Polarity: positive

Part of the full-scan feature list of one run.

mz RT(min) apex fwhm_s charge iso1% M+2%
662.656 17.25 6.6e1 16 - - -
552.553 17.25 6.5e1 6 - - -
554.567 17.25 6.4e1 5 - - -
578.559 17.26 6.8e1 5 - - -
608.605 17.28 8.7e1 24 1 46 -
578.567 17.28 7.5e1 7 - - -
632.610 17.30 7.2e1 5 - - -
634.616 17.30 6.8e1 4 - - -
594.588 17.35 8.1e1 10 - - -
582.591 17.36 6.7e1 13 1 52 -
578.558 17.36 6.4e1 5 - - -
592.576 17.38 7.6e1 8 - - -
550.533 17.41 6.7e1 11 - - -
632.612 17.42 6.7e1 5 - - -
634.617 17.45 6.7e1 12 - - -
578.565 17.46 7.6e1 6 - - -
566.560 17.49 6.8e1 19 - - -
610.619 17.49 6.6e1 7 - - -
636.643 17.50 7.3e1 4 - - -
620.608 17.50 7.6e1 23 - - -
632.608 17.54 7.0e1 5 - - -
171.186 17.58 3.2e2 3 - - -
100.113 17.58 1.7e2 3 - - -
578.563 17.58 6.8e1 4 - - -
576.550 17.58 6.6e1 4 - - -
102.128 17.59 9.3e1 6 - - -
620.619 17.60 7.0e1 4 - - -
226.955 17.62 1.2e2 10 - - -
430.915 17.62 6.6e1 8 - - -
566.564 17.64 7.9e1 13 - - -
594.585 17.65 7.1e1 4 - - -
662.652 17.65 6.5e1 4 - - -
634.616 17.66 8.0e1 5 - - -
604.578 17.67 6.8e1 7 - - -
624.628 17.67 6.4e1 9 - - -
606.592 17.67 8.3e1 37 - - -
610.616 17.67 7.3e1 10 - - -
650.649 17.67 7.1e1 24 - - -
622.619 17.68 8.5e1 29 - - -
564.552 17.68 6.7e1 9 - - -
632.608 17.68 6.6e1 4 - - -
590.557 17.69 6.7e1 9 - - -
620.605 17.70 8.3e1 8 - - -
618.593 17.70 7.1e1 30 - - -
596.609 17.71 7.9e1 9 - - -
578.556 17.71 7.3e1 10 - - -
338.351 17.71 7.1e1 5 - - -
592.579 17.72 7.4e1 7 - - -
576.545 17.73 6.8e1 11 - - -
552.548 17.74 6.5e1 12 - - -
580.576 17.75 7.8e1 21 - - -
608.611 17.76 8.2e1 6 - - -
592.573 17.77 7.2e1 3 - - -
648.629 17.77 7.4e1 3 - - -
144.982 17.79 4.2e2 14 - - -
146.981 17.79 2.5e2 14 1 9 -
103.958 17.79 1.5e2 15 - - -
366.375 17.80 1.1e2 2 - - -
490.816 17.81 7.9e2 2 - - -
486.824 17.81 2.0e2 3 1 44 -
151.953 17.82 1.9e2 2 - - -
303.887 17.82 1.7e2 4 - - -
115.967 17.82 1.6e2 2 - - -
102.509 17.82 1.3e2 2 - - -
449.794 17.83 1.2e2 4 - - -
421.799 17.83 1.0e2 5 - - -
284.913 17.83 7.1e1 3 - - -
186.961 17.83 2.2e2 8 - - -
270.891 17.83 1.1e2 5 - - -
243.888 17.83 1.1e2 4 - - -
201.009 17.83 9.3e1 4 - - -
274.867 17.83 8.4e1 3 - - -
241.885 17.84 4.4e2 6 - - -
282.917 17.87 8.6e1 4 - - -
213.892 17.88 8.4e1 6 - - -
239.891 17.88 6.6e1 4 - - -
242.891 17.89 1.1e2 6 - - -
131.931 17.89 9.8e1 4 - - -
199.980 17.91 7.8e1 3 - - -
275.887 17.91 7.7e1 6 - - -
186.959 17.92 1.2e2 17 - - -
201.011 17.93 8.9e1 4 - - -
158.962 17.94 3.4e2 19 - - -
128.953 17.94 1.5e2 20 - - -
182.985 17.97 2.0e2 15 - - -
110.019 17.98 2.0e2 18 - - -
130.968 17.99 1.9e2 22 - - -
408.790 17.99 8.1e1 13 - - -
139.967 17.99 8.0e1 23 - - -
111.980 18.01 9.5e1 12 - - -
159.970 18.01 8.9e1 21 - - -
287.892 18.02 1.1e2 12 - - -
141.956 18.03 7.0e2 44 - - -
258.888 18.05 1.5e2 24 - - -
363.793 18.05 6.6e1 17 - - -
113.962 18.05 5.7e2 26 - - -
114.968 18.09 6.9e1 25 - - -
246.865 18.10 1.7e2 20 - - -
142.964 18.11 8.5e1 20 - - -
